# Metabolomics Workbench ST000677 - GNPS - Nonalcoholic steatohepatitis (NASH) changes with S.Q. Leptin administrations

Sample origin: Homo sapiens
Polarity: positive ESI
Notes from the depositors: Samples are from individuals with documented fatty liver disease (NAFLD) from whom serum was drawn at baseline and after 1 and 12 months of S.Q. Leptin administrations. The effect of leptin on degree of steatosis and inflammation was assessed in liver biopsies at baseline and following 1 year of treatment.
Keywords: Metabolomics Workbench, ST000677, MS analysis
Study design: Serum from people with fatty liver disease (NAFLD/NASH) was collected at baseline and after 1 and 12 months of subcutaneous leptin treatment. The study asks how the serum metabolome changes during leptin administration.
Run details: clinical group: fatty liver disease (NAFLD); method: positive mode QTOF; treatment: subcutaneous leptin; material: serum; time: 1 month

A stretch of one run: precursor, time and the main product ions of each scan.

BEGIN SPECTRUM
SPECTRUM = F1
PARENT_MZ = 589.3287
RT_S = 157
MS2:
589.3286|100.0
587.5732|0.5
587.4495|0.8
572.5046|0.6
531.2804|1.3
59.0628|15.1
END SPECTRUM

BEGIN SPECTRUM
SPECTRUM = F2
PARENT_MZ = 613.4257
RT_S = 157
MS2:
613.4321|100.0
596.4950|78.9
595.4957|4.1
578.4854|97.5
577.4786|3.6
560.4736|42.3
553.2457|2.2
542.4766|3.3
540.2982|2.1
524.4530|2.2
464.3795|2.6
446.3694|2.1
436.3515|12.3
435.3510|6.2
406.3776|12.6
405.3688|3.9
394.3780|2.0
392.3592|8.2
391.3638|2.2
376.3627|3.4
316.2589|6.5
315.2555|9.0
298.2475|5.8
297.2449|7.8
280.2357|21.0
279.2319|17.9
263.2332|2.2
185.1161|2.9
END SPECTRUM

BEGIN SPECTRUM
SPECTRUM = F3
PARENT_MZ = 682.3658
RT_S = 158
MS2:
682.3643|100.0
637.3073|19.9
581.2411|10.2
525.1815|1.9
END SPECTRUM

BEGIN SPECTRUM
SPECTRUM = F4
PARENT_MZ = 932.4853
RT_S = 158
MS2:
932.4838|19.7
654.3315|70.2
637.3055|100.0
581.2421|7.5
279.1605|2.3
END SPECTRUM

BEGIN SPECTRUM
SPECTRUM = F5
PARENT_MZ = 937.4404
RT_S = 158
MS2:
937.4409|100.0
659.2869|89.4
301.1421|35.0
END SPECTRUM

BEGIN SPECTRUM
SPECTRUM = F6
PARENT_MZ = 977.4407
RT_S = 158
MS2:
977.4335|100.0
660.2897|4.3
659.2870|74.7
638.3107|1.6
END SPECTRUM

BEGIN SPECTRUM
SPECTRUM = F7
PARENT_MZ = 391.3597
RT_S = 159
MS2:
279.1569|10.5
261.1494|3.6
251.0497|2.3
195.1227|9.8
167.0317|12.9
149.0230|100.0
113.1323|3.0
71.0874|4.9
57.0730|2.3
END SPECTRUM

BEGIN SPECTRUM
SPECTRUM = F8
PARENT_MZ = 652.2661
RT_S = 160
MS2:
643.3293|6.5
637.2881|8.6
635.2874|100.0
635.2440|5.9
611.2643|3.2
592.3704|3.1
579.2256|10.7
445.3629|3.6
184.0730|6.5
END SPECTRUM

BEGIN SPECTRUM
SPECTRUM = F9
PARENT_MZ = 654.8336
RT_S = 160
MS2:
638.3104|54.1
637.3047|100.0
582.2474|15.6
581.2422|64.0
526.1841|3.0
525.1805|19.0
469.1180|3.9
393.0868|6.1
337.0243|6.4
END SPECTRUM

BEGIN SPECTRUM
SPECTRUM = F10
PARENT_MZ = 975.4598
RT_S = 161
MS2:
975.4596|100.0
966.9539|5.3
660.2892|29.4
659.2841|59.9
655.3300|9.2
654.3278|17.8
638.3060|41.7
637.3036|83.2
582.2496|3.7
581.2388|7.9
END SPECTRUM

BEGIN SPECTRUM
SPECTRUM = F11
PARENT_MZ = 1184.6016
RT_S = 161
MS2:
1184.5983|56.3
654.3332|3.2
637.3040|9.7
548.3004|12.4
531.2733|100.0
411.1829|2.6
397.2014|4.9
119.0860|2.1
END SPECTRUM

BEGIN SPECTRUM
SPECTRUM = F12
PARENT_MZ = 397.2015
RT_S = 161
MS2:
397.2001|100.0
347.3088|2.6
337.2928|3.8
315.2235|9.8
263.1284|26.9
207.1052|4.0
139.1366|2.4
135.0762|2.4
133.0658|15.0
129.0614|1.6
119.0867|67.6
107.0913|2.1
107.0816|3.9
105.0833|1.4
95.0468|2.7
85.0273|2.5
END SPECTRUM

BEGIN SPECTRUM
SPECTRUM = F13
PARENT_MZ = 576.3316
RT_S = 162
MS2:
576.3309|74.3
558.4589|24.5
531.2754|100.0
462.3669|3.6
411.1838|5.7
404.3619|4.6
397.2007|12.2
307.1186|3.6
263.1276|10.1
133.0648|5.2
119.0855|25.3
END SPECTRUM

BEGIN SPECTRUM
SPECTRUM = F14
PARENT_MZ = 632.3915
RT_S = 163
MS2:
632.3950|100.0
615.5300|8.6
615.5063|8.5
615.4631|2.7
615.4036|1.3
615.3633|1.8
615.2740|1.3
614.5005|1.3
614.4533|2.2
614.3676|2.7
597.4987|2.2
591.4713|1.3
572.3519|2.9
572.2769|1.3
569.4681|2.6
569.3971|1.3
547.3826|3.0
533.3162|1.7
533.2849|3.4
533.2672|4.7
532.2797|2.5
531.2736|3.3
512.3083|2.0
469.3516|3.1
441.3261|2.5
302.1529|2.6
301.1580|1.6
301.1306|4.1
299.2624|3.4
281.2445|8.4
263.2455|2.5
102.1281|27.0
101.1084|5.4
100.1143|4.4
88.1148|1.9
59.0648|1.8
END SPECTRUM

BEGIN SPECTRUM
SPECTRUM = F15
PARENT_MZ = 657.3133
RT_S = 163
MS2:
655.3337|2.6
654.3325|3.1
640.3165|100.0
639.3121|7.6
638.3076|15.8
637.3059|18.4
584.2523|27.6
583.2480|10.7
582.2448|4.8
581.2442|6.2
528.1903|4.6
527.1901|3.0
END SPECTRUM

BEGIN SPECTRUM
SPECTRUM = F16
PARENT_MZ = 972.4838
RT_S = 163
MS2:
972.4830|37.3
654.3320|35.9
638.3096|5.5
637.3057|100.0
581.2421|12.0
END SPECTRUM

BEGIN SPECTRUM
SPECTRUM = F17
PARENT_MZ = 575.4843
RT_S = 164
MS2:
557.4537|100.0
543.4176|2.2
539.4442|14.2
531.2627|2.9
521.4369|7.1
475.3761|12.6
461.3581|12.8
449.3561|3.3
445.3310|2.5
443.3567|2.4
441.3574|2.3
433.3262|6.4
425.3356|2.3
417.3641|2.4
403.3569|29.8
389.3406|11.5
387.3423|2.8
317.2458|2.3
305.2478|2.5
291.2312|6.4
280.1629|8.0
279.2321|5.2
279.1597|7.7
277.2157|2.8
265.2242|3.0
265.2103|2.8
206.0904|2.7
205.0883|2.7
171.1015|2.7
149.0237|4.8
END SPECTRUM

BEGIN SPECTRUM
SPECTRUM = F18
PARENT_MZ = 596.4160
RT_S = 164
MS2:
596.4212|100.0
594.5134|1.5
579.4959|6.9
578.4825|7.5
561.4860|20.0
560.4800|3.2
543.4775|7.0
543.3702|15.4
525.4661|2.6
468.3588|4.6
427.3577|2.9
403.3576|61.4
141.0181|1.4
137.0586|12.0
END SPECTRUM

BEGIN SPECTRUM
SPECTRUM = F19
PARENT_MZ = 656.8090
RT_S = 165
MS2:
656.8057|4.9
640.3135|12.7
639.3089|100.0
638.3221|3.2
637.3044|15.5
584.2476|3.2
583.2631|14.0
583.2376|11.9
582.2501|8.3
581.2375|7.7
527.1883|5.4
527.1702|2.6
526.1832|3.4
525.1676|3.1
338.0147|2.5
59.0640|6.9
END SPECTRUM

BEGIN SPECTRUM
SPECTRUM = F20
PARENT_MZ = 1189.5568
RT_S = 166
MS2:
1189.5538|100.0
659.2818|1.5
553.2551|75.3
END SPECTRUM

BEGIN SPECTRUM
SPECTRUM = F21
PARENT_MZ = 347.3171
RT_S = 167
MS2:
330.0253|12.9
330.0135|51.4
329.2862|25.7
329.0033|12.8
312.2932|100.0
312.2477|62.5
302.9909|37.0
298.2411|73.3
253.9951|11.3
252.9996|11.3
220.9657|31.6
151.1111|52.2
151.0946|95.7
98.9858|56.3
89.0626|83.4
69.0515|35.3
59.0691|10.9
59.0610|16.3
END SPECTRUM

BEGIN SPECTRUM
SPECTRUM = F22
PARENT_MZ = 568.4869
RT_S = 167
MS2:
568.4886|55.1
551.4642|58.2
550.4774|3.3
533.4553|100.0
531.7609|2.7
515.4456|37.5
505.4349|4.0
497.4322|11.2
487.4530|2.7
435.3421|2.5
431.3829|3.8
417.3752|2.1
415.3537|2.2
403.3654|7.1
389.3491|3.5
359.3123|2.9
279.2307|5.2
265.2183|2.3
END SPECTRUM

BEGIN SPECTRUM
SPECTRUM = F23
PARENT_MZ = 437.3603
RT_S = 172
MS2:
437.3623|100.0
420.3407|2.7
420.2788|2.0
420.2518|2.9
419.3727|2.5
419.3391|2.5
402.3550|2.3
401.3555|1.4
401.3272|1.4
395.2220|1.1
395.1469|5.3
392.2917|4.2
383.3441|1.4
378.1226|2.4
377.1955|0.7
377.1296|20.0
377.0516|1.0
328.2959|0.6
279.0545|0.6
261.0446|6.4
256.9832|0.6
235.0657|1.0
217.0494|1.8
149.0228|0.9
88.1138|0.8
59.0625|1.0
57.0697|0.5
END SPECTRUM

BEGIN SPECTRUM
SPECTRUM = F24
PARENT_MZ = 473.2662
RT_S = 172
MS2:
473.2665|100.0
456.3731|1.2
456.2696|3.2
438.3734|1.6
429.3686|0.8
413.2658|2.3
306.1949|5.9
305.1930|4.7
301.1280|0.7
223.1235|0.8
145.1041|1.2
88.1140|0.5
59.0623|17.3
END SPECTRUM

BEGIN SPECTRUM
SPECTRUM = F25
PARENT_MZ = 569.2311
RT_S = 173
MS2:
569.2308|100.0
567.4190|1.5
552.4645|7.7
551.4728|1.5
534.4604|15.0
533.4563|0.7
516.4456|3.9
511.3838|1.0
509.2890|1.0
498.4416|1.9
480.4363|1.2
449.3410|0.9
327.2010|0.8
319.2337|1.5
279.2101|1.2
164.9184|0.9
147.1190|0.5
59.0657|0.8
END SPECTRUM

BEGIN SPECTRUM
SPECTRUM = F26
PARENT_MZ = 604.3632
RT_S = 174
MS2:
604.3685|100.0
587.4747|10.5
587.4214|1.4
569.4366|3.2
569.3566|1.5
563.3091|2.0
548.3837|3.3
546.3660|1.5
546.3472|1.5
545.3833|3.9
544.3686|3.9
531.2814|6.0
487.2804|2.8
463.3319|3.3
441.3136|1.5
359.1776|1.2
326.2754|9.7
325.2748|2.5
325.2640|6.2
324.2824|19.3
323.2830|19.1
263.1248|2.9
147.1036|2.0
133.0601|1.2
88.1095|2.2
74.0964|11.4
END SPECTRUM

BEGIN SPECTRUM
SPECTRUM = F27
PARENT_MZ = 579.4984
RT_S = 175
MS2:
579.4911|56.8
561.4869|14.9
543.4731|3.7
301.1410|100.0
59.0625|2.6
END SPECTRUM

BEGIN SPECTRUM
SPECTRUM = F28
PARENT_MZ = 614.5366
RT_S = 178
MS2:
614.5302|55.0
597.5045|54.2
579.4988|47.4
561.4845|15.0
543.4756|2.2
317.2683|90.5
299.2567|39.9
297.2438|2.1
281.2477|100.0
279.2314|2.1
263.2351|30.0
245.2260|13.9
221.2257|2.1
193.1581|2.5
165.1264|2.0
155.1080|2.4
147.1171|2.1
END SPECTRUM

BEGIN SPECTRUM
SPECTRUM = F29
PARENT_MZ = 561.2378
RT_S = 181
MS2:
561.2362|100.0
543.5160|3.2
543.4781|20.9
543.3926|2.7
531.3027|2.0
526.3595|1.6
525.4809|2.6
525.4534|10.0
507.4495|4.3
502.3032|2.4
501.3110|9.1
500.8776|3.5
463.3744|2.9
449.3716|3.7
445.4175|3.6
427.3558|2.9
419.3828|4.2
405.3814|2.4
321.2674|2.7
307.2629|4.8
293.2448|3.0
277.2127|2.0
191.1396|1.7
135.1248|2.6
END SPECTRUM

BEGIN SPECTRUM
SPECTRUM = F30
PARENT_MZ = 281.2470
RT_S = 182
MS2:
281.2447|9.6
263.2386|2.0
207.0906|16.1
206.0869|11.6
205.0873|4.3
151.0276|100.0
150.0256|78.9
149.0217|54.8
123.0326|2.4
122.0322|4.5
121.0274|3.4
57.0722|2.0
END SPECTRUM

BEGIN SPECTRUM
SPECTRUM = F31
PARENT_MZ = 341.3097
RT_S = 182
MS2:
324.2336|4.5
309.2895|17.6
301.1460|58.6
299.2519|13.0
296.2909|100.0
281.2546|61.1
281.2419|55.1
263.2286|16.2
247.0525|33.4
245.2233|11.8
239.2450|38.7
229.0381|47.3
228.0900|15.1
225.1827|7.5
215.0287|3.7
167.0912|12.9
167.0805|6.5
165.0682|17.7
155.1396|9.3
153.0717|12.4
152.0625|40.1
127.0876|2.8
109.0957|7.8
91.0563|26.8
81.0720|9.0
69.0702|6.2
60.0470|3.9
59.0631|80.2
57.0687|15.1
55.0559|5.6
END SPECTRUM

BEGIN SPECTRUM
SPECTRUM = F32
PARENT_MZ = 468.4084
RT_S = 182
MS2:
468.4037|76.6
451.4076|5.1
451.3693|38.5
449.9430|6.1
433.3662|100.0
433.3026|10.0
415.3994|3.9
415.3549|78.4
405.3739|53.5
397.3561|4.8
391.3511|16.7
387.3625|9.4
331.2614|3.5
307.2707|4.6
293.2388|2.5
289.2549|2.5
283.1910|3.2
283.1815|8.1
279.2347|4.8
261.2499|3.1
249.2513|4.9
244.1965|2.3
197.1463|2.7
147.1095|2.3
145.0964|2.3
133.0954|5.0
131.0863|3.9
123.1174|3.2
88.1116|2.0
85.0315|3.6
59.0628|4.0
END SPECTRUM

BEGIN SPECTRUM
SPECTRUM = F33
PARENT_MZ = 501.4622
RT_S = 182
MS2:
501.4612|100.0
483.3464|29.5
466.3463|4.8
441.3930|9.4
301.1452|19.4
169.1052|8.7
133.0999|7.7
111.0916|9.4
88.1139|16.8
59.0620|56.9
END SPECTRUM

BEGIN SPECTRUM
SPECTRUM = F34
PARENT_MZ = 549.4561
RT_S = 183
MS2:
532.4433|2.0
532.2798|100.0
531.4397|6.0
513.4269|2.4
495.4224|2.1
489.3121|2.8
412.1794|5.3
398.2061|9.5
397.1915|2.8
382.2053|4.3
264.1225|2.7
263.1309|3.6
133.0640|4.7
120.0877|4.9
119.0855|15.8
END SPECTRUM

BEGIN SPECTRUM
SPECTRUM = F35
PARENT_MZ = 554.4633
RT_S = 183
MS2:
554.4617|62.3
537.4339|19.7
537.1519|10.0
519.1431|4.4
445.1188|2.4
420.1844|8.5
419.1809|4.3
371.0995|100.0
355.0703|55.4
341.0173|2.6
327.1984|2.5
297.0822|4.6
281.0518|17.7
266.9976|15.6
223.0652|20.5
207.0318|6.9
133.0832|2.2
73.0477|2.1
END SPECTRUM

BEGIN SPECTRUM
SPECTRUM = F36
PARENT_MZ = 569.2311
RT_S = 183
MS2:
569.2319|100.0
567.4658|0.6
567.4249|1.2
552.4668|5.8
551.4714|1.6
534.4617|10.1
516.4693|0.8
516.4478|3.5
506.4854|1.4
498.4508|1.4
487.3726|1.0
487.3461|0.6
459.1582|1.4
431.2074|0.8
319.2307|0.6
279.2432|1.1
END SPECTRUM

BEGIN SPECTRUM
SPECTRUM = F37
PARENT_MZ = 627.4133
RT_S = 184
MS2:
627.4172|100.0
610.5062|2.1
610.4012|11.9
567.4288|2.1
434.3753|9.5
433.3803|3.6
301.1428|4.6
219.1739|89.1
167.0680|2.1
END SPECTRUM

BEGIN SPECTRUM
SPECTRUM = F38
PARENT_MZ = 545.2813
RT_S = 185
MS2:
545.2795|56.7
435.1692|100.0
379.1020|9.2
321.2368|2.4
229.0023|33.8
183.0429|13.8
165.0287|2.8
144.9422|2.4
END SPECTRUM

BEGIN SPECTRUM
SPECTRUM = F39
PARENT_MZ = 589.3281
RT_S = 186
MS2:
589.3296|100.0
587.4774|0.6
571.4313|0.9
529.3242|0.5
59.0623|17.1
END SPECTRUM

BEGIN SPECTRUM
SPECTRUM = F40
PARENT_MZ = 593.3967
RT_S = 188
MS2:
593.3889|100.0
576.4676|54.2
576.3163|1.7
575.4592|15.2
558.4609|56.8
557.4854|2.5
557.4599|3.5
557.4343|3.3
540.4888|1.3
540.4496|14.4
522.4373|6.9
512.4462|1.3
476.3904|2.5
475.3177|1.4
475.2950|7.1
463.3465|2.3
462.3739|1.8
419.2444|4.9
419.2257|4.9
404.3521|4.3
403.3604|3.0
403.3471|2.5
390.3343|1.3
388.3582|2.8
363.1680|14.1
339.2491|2.4
307.1097|7.7
297.2410|1.7
280.2298|6.1
279.2307|9.3
277.2157|1.7
266.2335|1.4
259.2089|1.4
209.1544|1.3
171.1121|1.7
59.0629|3.9
END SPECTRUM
